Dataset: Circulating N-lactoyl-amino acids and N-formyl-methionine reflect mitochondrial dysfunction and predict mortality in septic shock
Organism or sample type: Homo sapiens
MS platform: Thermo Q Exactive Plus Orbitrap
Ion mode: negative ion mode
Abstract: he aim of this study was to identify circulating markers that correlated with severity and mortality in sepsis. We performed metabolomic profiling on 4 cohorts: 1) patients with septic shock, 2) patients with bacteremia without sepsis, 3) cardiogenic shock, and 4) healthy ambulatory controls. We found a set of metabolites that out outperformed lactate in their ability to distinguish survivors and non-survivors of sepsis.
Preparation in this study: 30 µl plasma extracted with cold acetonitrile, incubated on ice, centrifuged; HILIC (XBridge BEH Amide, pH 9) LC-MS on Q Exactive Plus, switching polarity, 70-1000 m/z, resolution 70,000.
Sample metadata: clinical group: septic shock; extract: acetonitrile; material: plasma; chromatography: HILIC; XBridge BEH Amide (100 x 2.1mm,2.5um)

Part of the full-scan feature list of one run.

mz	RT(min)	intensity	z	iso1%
129.019	1.55	3.0e5	-	-
206.034	1.55	2.8e5	-	-
814.561	1.55	2.6e5	-	-
722.514	1.55	2.2e5	-	-
147.118	1.55	2.2e5	-	-
750.544	1.55	2.1e5	-	-
171.012	1.55	1.6e5	-	-
141.044	1.55	1.4e5	-	-
99.009	1.55	1.4e5	-	-
208.031	1.55	9.8e4	-	-
111.009	1.55	9.5e4	-	-
830.592	1.55	9.3e4	-	-
368.281	1.55	8.3e4	-	-
425.255	1.57	1.1e6	1	22
279.614	1.57	8.6e5	2	34
480.161	1.57	6.3e5	1	23
801.577	1.57	3.8e5	1	48
266.009	1.57	3.6e5	-	-
284.223	1.57	3.5e5	-	-
225.125	1.57	3.2e5	-	-
429.301	1.57	2.9e5	-	-
408.239	1.57	1.3e5	-	-
445.190	1.59	1.1e6	1	22
387.182	1.59	9.1e5	1	27
201.092	1.59	6.9e5	-	-
84.009	1.59	5.2e5	-	-
336.157	1.59	5.1e5	-	-
227.997	1.59	4.2e5	-	-
714.508	1.59	3.4e5	-	-
108.022	1.59	3.3e5	-	-
246.577	1.59	3.1e5	-	-
742.542	1.59	2.2e5	1	38
159.030	1.59	1.9e5	-	-
716.524	1.59	1.8e5	-	-
295.808	1.59	1.7e5	-	-
790.565	1.59	1.7e5	-	-
189.004	1.59	1.6e5	-	-
195.033	1.59	1.2e5	-	-
145.014	1.59	9.3e4	-	-
261.161	1.59	6.7e4	-	-
319.166	1.59	5.9e4	-	-
96.021	1.61	1.1e6	-	-
596.173	1.61	1.0e6	1	30
187.040	1.61	9.8e5	-	-
187.049	1.61	9.7e5	-	-
449.218	1.61	9.3e5	-	-
443.175	1.61	8.7e5	-	-
211.134	1.61	8.5e5	-	-
330.167	1.61	8.5e5	-	-
374.193	1.61	8.3e5	-	-
885.550	1.61	7.9e5	1	58
352.151	1.61	7.9e5	-	-
187.077	1.61	7.1e5	-	-
98.025	1.61	6.7e5	-	-
373.111	1.61	6.7e5	-	-
163.040	1.61	6.5e5	-	-
128.035	1.61	6.4e5	-	-
189.092	1.61	6.0e5	-	-
247.071	1.61	5.9e5	-	-
82.954	1.61	5.8e5	-	-
509.289	1.61	5.8e5	-	-
82.017	1.61	5.8e5	-	-
201.150	1.61	5.5e5	-	-
189.052	1.61	5.5e5	-	-
113.012	1.61	5.4e5	-	-
325.075	1.61	5.2e5	-	-
314.172	1.61	5.1e5	-	-
253.145	1.61	4.7e5	-	-
221.082	1.61	4.7e5	-	-
418.224	1.61	4.5e5	-	-
145.066	1.61	4.3e5	-	-
455.175	1.61	4.2e5	-	-
233.067	1.61	3.8e5	-	-
315.254	1.61	3.4e5	-	-
150.031	1.61	3.4e5	-	-
248.096	1.61	3.4e5	-	-
161.061	1.61	3.2e5	-	-
227.072	1.61	3.1e5	-	-
986.649	1.61	2.9e5	-	-
313.239	1.61	2.8e5	-	-
224.971	1.61	2.8e5	-	-
183.102	1.61	2.8e5	-	-
124.015	1.61	2.7e5	-	-
139.051	1.61	2.7e5	-	-
81.022	1.61	2.7e5	-	-
174.068	1.61	2.6e5	-	-
171.081	1.61	2.6e5	-	-
84.951	1.61	2.5e5	-	-
121.102	1.61	2.5e5	-	-
163.077	1.61	2.4e5	-	-
109.041	1.61	2.4e5	-	-
311.223	1.61	2.3e5	-	-
130.042	1.61	2.3e5	-	-
131.046	1.61	2.0e5	-	-
468.308	1.61	1.9e5	-	-
127.999	1.61	1.7e5	-	-
744.565	1.61	1.6e5	-	-
137.035	1.61	1.5e5	-	-
108.046	1.61	1.3e5	-	-
154.051	1.61	1.3e5	-	-
122.036	1.61	1.2e5	-	-
140.010	1.61	1.2e5	-	-
265.075	1.61	1.2e5	-	-
103.004	1.61	1.2e5	-	-
537.417	1.61	1.2e5	-	-
152.035	1.61	1.0e5	-	-
203.997	1.61	9.7e4	-	-
122.025	1.61	9.1e4	-	-
305.151	1.61	8.4e4	-	-
413.182	1.61	7.9e4	-	-
761.582	1.63	7.1e5	-	-
759.566	1.63	7.0e5	1	39
311.090	1.63	5.0e5	-	-
208.976	1.63	3.8e5	-	-
209.118	1.63	2.6e5	-	-
787.598	1.63	2.2e5	-	-
733.551	1.63	1.4e5	-	-
159.045	1.63	1.4e5	-	-
375.218	1.63	1.3e5	-	-
132.868	1.63	1.1e5	-	-
300.120	1.65	7.8e5	-	-
249.008	1.65	6.3e5	-	-
406.224	1.65	3.7e5	-	-
498.290	1.65	3.0e5	-	-
85.030	1.65	2.2e5	-	-
363.218	1.65	2.0e5	-	-
205.036	1.65	1.1e5	-	-
347.114	1.67	6.2e5	1	16
247.083	1.67	4.0e5	-	-
211.059	1.67	3.3e5	-	-
493.281	1.67	2.9e5	-	-
436.198	1.67	1.1e5	-	-
819.552	1.67	1.1e5	-	-
281.101	1.67	7.0e4	-	-
200.048	1.67	6.7e4	-	-
129.092	1.69	6.2e5	1	9
225.186	1.69	3.6e5	-	-
283.109	1.69	2.3e5	-	-
129.859	1.69	7.5e4	-	-
128.260	1.69	6.9e4	-	-
135.056	1.69	5.6e4	-	-
452.193	1.71	5.1e5	1	23
565.363	1.71	4.2e5	1	23
626.347	1.71	3.4e5	1	30
223.170	1.71	2.6e5	-	-
585.353	1.71	2.2e5	-	-
585.331	1.71	2.0e5	-	-
110.976	1.71	8.2e4	-	-
529.141	1.71	7.5e4	-	-
247.003	1.71	6.1e4	-	-
254.623	1.73	7.6e5	2	29
563.347	1.73	4.0e5	1	24
583.337	1.73	2.8e5	-	-
568.362	1.73	1.2e5	-	-
161.914	1.73	1.1e5	-	-
371.171	1.73	5.7e4	-	-
822.570	1.73	5.0e4	-	-
449.255	1.75	3.6e5	-	-
561.331	1.75	3.0e5	1	28
581.321	1.75	2.1e5	-	-
724.420	1.75	1.7e5	1	34
243.899	1.75	1.5e5	-	-
160.025	1.75	1.4e5	-	-
300.200	1.75	1.2e5	-	-
526.295	1.75	1.1e5	-	-
512.250	1.75	1.0e5	-	-
163.025	1.75	9.3e4	-	-
245.895	1.75	6.7e4	-	-
537.331	1.76	1.2e6	1	28
524.278	1.76	8.6e5	1	30
557.321	1.76	8.5e5	1	24
438.213	1.76	6.3e5	1	25
480.310	1.76	4.4e5	1	30
197.155	1.76	1.7e5	-	-
556.326	1.76	1.5e5	-	-
624.388	1.76	1.4e5	1	31
440.193	1.76	1.3e5	1	28
540.331	1.76	1.0e5	-	-
129.075	1.76	5.9e4	-	-
500.279	1.78	7.8e5	1	27
255.631	1.78	4.6e5	2	25
328.162	1.78	3.2e5	2	40
268.031	1.78	1.5e5	-	-
335.099	1.78	8.5e4	-	-
341.170	1.78	8.2e4	-	-
426.214	1.80	1.0e6	1	22
478.294	1.80	5.0e5	1	25
596.172	1.80	2.5e5	1	31
191.056	1.80	1.8e5	-	-
552.331	1.80	1.3e5	-	-
214.033	1.80	1.3e5	-	-
142.096	1.80	1.0e5	-	-
162.940	1.80	8.9e4	-	-
236.005	1.80	7.9e4	-	-
254.016	1.80	6.8e4	-	-
180.055	1.80	6.4e4	-	-
173.009	1.80	5.9e4	-	-
129.031	1.82	4.2e5	-	-
759.566	1.82	2.6e5	1	43
169.018	1.82	1.9e5	-	-
